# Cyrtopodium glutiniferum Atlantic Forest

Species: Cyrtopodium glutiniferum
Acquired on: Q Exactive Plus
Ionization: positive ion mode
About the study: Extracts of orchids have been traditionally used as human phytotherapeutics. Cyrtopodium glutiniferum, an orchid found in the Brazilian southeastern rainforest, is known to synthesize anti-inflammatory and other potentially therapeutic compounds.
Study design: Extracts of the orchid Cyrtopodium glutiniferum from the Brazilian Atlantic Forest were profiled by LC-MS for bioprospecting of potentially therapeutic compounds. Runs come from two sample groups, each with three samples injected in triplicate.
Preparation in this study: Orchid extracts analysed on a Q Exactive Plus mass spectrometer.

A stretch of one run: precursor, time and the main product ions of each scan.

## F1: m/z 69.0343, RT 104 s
    69.0344  100
    53.0032  15
    54.0066  1
    53.9985  1

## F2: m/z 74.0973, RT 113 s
    74.0973  100
    56.0504  43
    57.0344  10
    58.0661  8
    58.0296  3
    57.0537  2

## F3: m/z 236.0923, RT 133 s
    108.0451  100
    236.0915  58
    130.0505  53
    134.0969  36
    172.0760  35
    218.0819  30
    190.0867  30
    126.0555  25
    192.0660  21
    70.0660  20
    134.0605  20
    84.0452  19
    146.0604  17
    178.0867  16
    85.0292  15
    81.0342  15
    200.0712  15
    144.0814  14
    219.1140  14
    159.0656  13
    220.0609  12
    148.0760  12

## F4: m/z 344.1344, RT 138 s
    70.0660  100
    344.1326  58
    86.0972  41
    104.0714  40
    72.0816  40
    84.0816  32
    139.0390  29
    87.0447  25
    107.0496  23
    137.0603  23
    326.1236  18
    213.1607  15
    154.0865  15
    95.0497  14
    185.1653  9
    124.0761  8
    164.1079  8
    123.0445  8
    121.0654  7
    182.0817  7
    327.1568  7
    224.0927  7

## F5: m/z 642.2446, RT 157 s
    107.0498  100
    122.0276  60
    228.0695  59
    163.0606  7
    108.0530  6
    229.0725  6
    85.0290  3

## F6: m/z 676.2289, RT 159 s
    107.0498  100
    122.0277  60
    228.0695  50
    108.0529  6
    229.0721  5
    171.0769  4
    86.0971  4

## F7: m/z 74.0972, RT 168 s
    74.0973  100
    56.0504  32
    57.0344  7
    58.0661  4
    58.0297  4
    57.0536  2

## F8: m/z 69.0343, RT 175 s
    69.0344  100
    53.0031  19
    54.0067  1

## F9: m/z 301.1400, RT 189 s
    301.1371  100
    121.0653  96
    240.1237  78
    108.0814  76
    96.0815  59
    283.1298  49
    174.0918  31
    230.0820  24
    222.1127  21
    241.1272  18
    247.1085  16
    134.0971  16
    204.1022  15
    202.0873  14
    81.0342  14
    162.0918  14
    236.0923  14
    139.0868  13
    182.0454  11
    122.0608  11
    266.1026  10
    109.0843  9

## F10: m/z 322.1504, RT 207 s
    262.1194  100
    244.1087  47
    232.1087  31
    304.1300  26
    216.1137  25
    263.1225  18
    286.1195  16
    215.1057  12
    258.1243  9
    245.1121  9
    233.1124  7
    305.1334  6
    87.0448  5
    146.0717  5
    226.0980  5
    268.1083  4
    240.1138  4
    287.1234  4
    292.1289  4
    214.0975  4
    161.0627  4
    276.1356  4

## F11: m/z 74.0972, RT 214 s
    74.0972  100
    56.0504  26
    57.0344  7
    58.0296  3
    58.0661  3
    57.0537  2

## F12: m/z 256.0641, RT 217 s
    117.9963  100
    178.0327  96
    142.0502  96
    256.0628  60
    210.0587  53
    194.0455  40
    138.0681  39
    123.0447  39
    183.0482  37
    169.0324  29
    107.0498  24
    152.0347  23
    240.0507  21
    124.0760  21
    150.0374  20
    84.0817  19
    150.0555  16
    179.0377  16
    195.0354  15
    71.9911  15
    109.0287  14
    81.0341  14

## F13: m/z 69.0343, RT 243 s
    69.0344  100
    53.0031  18

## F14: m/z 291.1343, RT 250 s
    291.1334  100
    273.1243  72
    86.0609  36
    227.1189  29
    129.0550  21
    132.0656  17
    274.1273  15
    130.0659  11
    199.1231  11
    59.0499  10
    70.0657  10
    245.1295  9
    163.0755  8
    107.0496  5
    214.1107  5
    101.0600  4
    204.0641  4
    153.0554  4
    137.0597  4
    98.9846  4
    82.0659  3
    126.0554  3

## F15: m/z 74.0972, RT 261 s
    74.0973  100
    56.0504  35
    57.0344  8
    58.0297  3
    58.0659  3
    57.0537  2

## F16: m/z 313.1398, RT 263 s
    137.0601  100
    108.0813  68
    152.0710  65
    134.0973  62
    313.1393  53
    70.0659  47
    107.0496  41
    151.0394  40
    81.0342  40
    296.1135  35
    97.0290  20
    295.1727  19
    177.0883  18
    116.0710  16
    127.0395  16
    295.1332  15
    180.0659  14
    85.0293  14
    146.0716  13
    86.0972  13
    166.0505  13
    87.0446  12

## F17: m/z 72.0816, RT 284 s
    72.0816  100
    55.0552  59
    57.0582  25
    56.0504  5
    56.0585  4
    53.0396  2

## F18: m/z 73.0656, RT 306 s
    73.0656  100
    56.0504  51
    57.0344  13
    55.0551  10

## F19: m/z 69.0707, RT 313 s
    53.0032  100
    69.0707  18
    54.0065  6
    53.9984  6

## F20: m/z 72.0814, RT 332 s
    55.0552  100
    72.0816  93
    57.0582  12
    53.0396  5
    53.0031  4

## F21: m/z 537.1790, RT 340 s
    537.1799  100
    137.0603  27
    177.0550  16
    129.1026  13
    107.0498  13
    178.0587  11
    84.0815  10
    86.0973  10
    85.0291  9
    126.0554  9
    84.0451  6
    72.0816  5
    138.0554  5
    375.1272  4
    70.0658  4
    136.0759  3
    473.9778  3
    168.0661  3
    275.1090  3
    530.9791  3
    357.1129  3
    120.0816  3

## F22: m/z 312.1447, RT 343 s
    312.1426  100
    84.0816  34
    152.0713  25
    107.0500  24
    127.0395  24
    151.0395  24
    96.0815  19
    85.0291  18
    70.0661  16
    81.0342  15
    69.0343  14
    108.0529  13
    97.0291  12
    146.0815  11
    153.0547  11
    125.0602  10
    249.1238  10
    110.0718  10
    192.1025  10
    109.0289  9
    151.0763  9
    109.0653  9

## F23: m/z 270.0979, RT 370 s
    243.1136  100
    242.0820  29
    214.0869  11
    202.0869  8
    108.0432  6
    238.0721  6
    252.0879  5
    212.0707  5
    94.0641  5
    252.1243  5
    270.0984  4
    235.1341  4
    95.0846  4
    184.0763  4
    234.1137  4
    229.0978  3
    122.0589  3
    150.0556  3
    166.0866  3
    211.0881  3
    200.0716  3

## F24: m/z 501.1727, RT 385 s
    465.1520  100
    483.1626  57
    501.1672  56
    134.0606  54
    179.0824  39
    177.0666  37
    466.1556  34
    86.0972  27
    133.0613  26
    178.0505  25
    91.0550  25
    223.0720  24
    72.0817  23
    81.0343  20
    70.0659  19
    87.0561  18
    95.0500  16
    484.1674  16
    162.0552  15
    339.1055  13
    145.0654  13
    136.0761  12

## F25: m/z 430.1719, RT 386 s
    430.1704  100
    412.1614  86
    86.0609  59
    170.0818  46
    74.0609  43
    86.0972  37
    91.0550  37
    152.0711  36
    394.1512  30
    188.0924  28
    70.0660  27
    72.0817  26
    145.0653  23
    413.1660  22
    117.0703  19
    140.0712  16
    62.0610  16
    206.1033  15
    126.0554  15
    85.0292  14
    98.0610  12
    97.0292  11

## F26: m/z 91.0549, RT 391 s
    91.0550  100
    65.0395  10
    66.0428  1

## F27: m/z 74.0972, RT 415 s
    74.0973  100
    56.0504  23
    57.0344  6
    58.0297  3
    57.0537  1
    58.0660  1

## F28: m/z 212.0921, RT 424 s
    194.0818  100
    70.0660  84
    88.0765  65
    152.0710  64
    212.0929  61
    91.0550  58
    167.0707  57
    99.0449  57
    98.0608  56
    166.0868  49
    163.0218  48
    71.0499  43
    148.1208  39
    81.0342  39
    69.0707  39
    67.0551  38
    109.0293  37
    95.0499  35
    185.0715  34
    123.0448  32
    111.0447  30
    148.0759  28

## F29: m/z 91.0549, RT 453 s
    91.0550  100
    65.0395  11
    66.0430  1

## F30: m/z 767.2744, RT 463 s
    767.2678  100
    70.0659  11
    605.2108  11
    86.0971  9
    442.8448  7
    727.7090  7
    675.9575  7
    408.4095  6
    330.9675  6
    539.2128  6
    181.9674  6
    120.0816  6
    593.1381  5

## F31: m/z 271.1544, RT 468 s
    235.1336  100
    253.1439  88
    81.0706  64
    125.0967  64
    226.1808  59
    99.0812  52
    271.1536  52
    107.0497  50
    81.0343  45
    217.1234  43
    109.0655  41
    93.0706  41
    95.0862  41
    91.0551  41
    119.0861  40
    71.0500  40
    105.0706  40
    83.0499  36
    85.0655  35
    67.0552  34
    97.0655  34
    79.0550  34

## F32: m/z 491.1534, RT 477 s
    205.0478  100
    491.1514  78
    266.0765  9
    206.0513  9
    70.0661  5
    408.2477  4
    267.0823  3
    216.1232  3
    245.1029  3
    87.0446  3
    137.0600  3
    83.0496  3
    127.0390  3

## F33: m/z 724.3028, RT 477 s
    724.3036  100
    351.1541  37
    480.1973  34
    298.0903  25
    397.1589  16
    508.1930  11
    481.2003  9
    368.1441  8
    226.0694  6
    653.2671  5
    352.1566  5
    221.0901  5
    150.0530  5
    379.1491  4
    297.1065  4
    138.0550  3
    378.1636  3
    398.1618  3
    526.2026  3
    509.1956  3
    208.0591  2
    323.1236  2

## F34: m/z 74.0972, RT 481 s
    74.0973  100
    56.0504  20
    57.0345  5
    58.0296  2
    58.0662  1
    57.0539  1

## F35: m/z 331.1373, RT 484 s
    267.1136  100
    313.1191  75
    295.1087  68
    239.1186  37
    268.1171  23
    314.1223  20
    296.1119  17
    285.1243  10
    98.9849  9
    240.1222  8
    266.1060  7
    107.0500  4
    72.0817  3

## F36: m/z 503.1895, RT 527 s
    103.0397  100
    487.2397  18
    87.0448  15
    86.0973  11
    107.0499  10
    89.0604  9
    70.0661  9
    59.0499  8
    137.0601  8
    441.2344  7
    103.0761  7
    147.0654  7
    163.0605  6
    133.0866  6
    85.0290  6
    191.0921  5
    235.1192  5

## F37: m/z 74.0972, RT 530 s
    74.0973  100
    56.0504  21
    57.0345  5
    58.0298  2
    58.0660  1
    57.0538  1

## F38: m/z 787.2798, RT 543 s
    787.2797  100
    205.0479  73
    131.0497  19
    232.0722  8
    206.0518  7
    429.1553  6
    103.0551  4
    70.0659  3
    377.1234  3
    218.0554  3
    203.0541  2
    175.0371  2

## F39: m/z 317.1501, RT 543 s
    86.0972  100
    188.0715  45
    205.0980  31
    146.0605  16
    107.0497  14
    105.0705  10
    69.0707  10
    137.0600  6
    138.0550  6
    299.1399  5
    81.0705  4
    121.0654  4
    91.0547  4
    255.1596  4
    125.0963  4
    158.1547  4
    84.0815  3
    110.0604  3
    93.0706  3
    271.1077  3

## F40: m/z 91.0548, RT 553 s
    91.0549  100
    65.0395  11
    66.0428  1

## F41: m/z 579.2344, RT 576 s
    167.0708  100
    107.0498  39
    181.0500  34
    173.0604  19
    72.0817  13
    417.1562  9
    168.0744  8
    158.1179  8
    85.0291  5
    86.0971  4
    188.0707  4
    137.0599  3
    387.1425  3
    70.0658  3
    69.0343  3
    84.0813  3

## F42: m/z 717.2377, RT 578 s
    205.0479  100
    717.2390  77
    279.0851  11
    137.0598  9
    206.0510  9

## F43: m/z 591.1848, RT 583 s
    107.0500  100
    161.0600  71
    70.0659  54
    215.0685  51
    103.0395  44
    105.0708  24
    86.0970  20
    394.1250  18
    89.0605  17
    133.0649  16
    184.0508  15
    279.1394  13
    177.0550  12
    193.0860  12
    379.8285  11
    210.1215  11
    72.0814  11
    369.7086  11
    162.0632  11
    108.9702  10
    222.7492  10
    491.4723  10

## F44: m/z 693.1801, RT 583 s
    693.1813  100
    107.0498  23
    425.0853  8
    531.1268  5
    108.0531  2
    426.0909  2
    237.0448  2
    587.1353  2
    263.0329  1
    532.1323  1
    255.0543  1

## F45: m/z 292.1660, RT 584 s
    131.0497  100
    103.0549  14
    149.0602  7
    149.0236  6
    99.0447  5
    247.1092  5
    188.0709  4
    201.1029  4
    159.0924  3

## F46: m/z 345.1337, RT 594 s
    137.0603  100
    107.0499  91
    345.1328  64
    163.0757  25
    285.1131  22
    327.1242  19
    133.0654  14
    125.0965  12
    253.0871  12
    328.2486  12
    81.0705  11
    309.2073  11
    138.0638  11
    291.1962  11
    328.2075  10
    327.1681  9
    79.0548  9
    135.0805  8
    131.0495  8
    105.0706  8
    121.0652  8
    84.0815  8

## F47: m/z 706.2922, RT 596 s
    137.0602  100
    706.2933  92
    247.0585  44
    409.1119  33
    351.1541  32
    480.1974  28
    298.0905  19
    545.1642  18
    397.1595  13
    363.1058  10
    350.1340  10
    159.0424  9
    481.1990  8
    203.0535  7
    508.1889  7
    305.1105  6
    352.1577  6
    221.0907  5
    226.0701  5
    122.0370  4
    185.0437  4
    201.0533  4

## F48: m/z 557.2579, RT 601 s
    557.2591  100
    539.1566  90
    377.1030  72
    362.0796  48
    540.1599  44
    378.1061  25
    363.0830  18
    137.0600  16
    495.2576  11
    347.0952  10
    138.0635  8
    334.0858  7
    70.0659  6
    317.0842  3

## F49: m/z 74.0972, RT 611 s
    74.0973  100
    56.0504  18
    57.0344  4
    58.0297  2
    57.0538  1

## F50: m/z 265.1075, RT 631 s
    173.0603  100
    205.0865  79
    145.0654  63
    206.0850  51
    217.0867  51
    190.0630  47
    117.0705  37
    247.0869  30
    174.0636  15
    203.0711  14
    207.0901  12
    72.0817  12
    115.0547  11
    91.0548  9
    81.0705  9
    103.0546  8
    218.0896  8
    248.1655  8
    219.0935  8
    95.0861  8
    156.0574  8
    146.0681  7

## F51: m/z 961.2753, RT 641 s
    961.2758  100
    107.0499  14
    425.0888  3
    693.1791  2
    823.5866  2
    263.0327  2
    927.1845  2
    72.0817  2
    883.9236  2
    239.9604  1

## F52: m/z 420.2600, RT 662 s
    259.0972  100
    241.0864  38
    213.0918  26
    403.0937  15
    227.0707  13
    107.0495  8
    137.0601  7
    167.0706  5
    154.0864  3
    199.0758  3

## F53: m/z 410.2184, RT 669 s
    70.0660  100
    120.0814  33
    245.1292  23
    217.1342  23
    137.0603  7
    313.1555  6
    71.0693  4
    246.1330  4
    218.1376  4
    121.0847  4
    167.0709  4
    109.0654  4

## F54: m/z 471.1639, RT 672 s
    471.1643  100
    409.2762  1
    98.0970  1
    265.1125  1
    107.0497  1
    86.0972  1
    247.1008  1
    219.1615  1
    359.2789  1
    288.1582  1

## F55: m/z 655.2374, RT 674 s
    655.2303  100
    137.0603  63
    107.0500  61
    175.0371  42
    205.0475  33
    189.0531  27
    70.0661  5
    558.1636  4
    263.0934  4
    216.8665  4
    176.0411  4
    50.9586  3

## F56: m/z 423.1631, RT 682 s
    423.1635  100
    130.0656  2
    86.0970  2
    311.1408  1
    107.0500  1
    188.0706  1
    167.0706  1
    269.1004  1
    294.1139  1
    370.1370  1
    176.0449  1
    349.2003  1

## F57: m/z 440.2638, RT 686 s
    440.2649  100
    397.1847  46
    203.0532  41
    201.0376  31
    263.1989  26
    289.0538  17
    261.1830  16
    355.1737  13
    369.2268  9
    351.2141  8
    245.0656  4
    370.2299  3
    397.2351  2
    422.2548  2
    193.1205  2
    167.0707  1

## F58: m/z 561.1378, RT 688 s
    561.1385  100
    137.0602  26
    263.0323  8
    425.0861  5
    175.0161  4
    138.0633  2
    426.0897  1
    264.0361  1

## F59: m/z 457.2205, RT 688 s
    457.2204  100
    86.0972  3
    84.0816  2
    277.1424  1
    373.1826  1

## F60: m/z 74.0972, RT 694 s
    74.0973  100
    56.0504  20
    57.0344  4
    58.0297  2
    57.0538  1
    57.0456  1
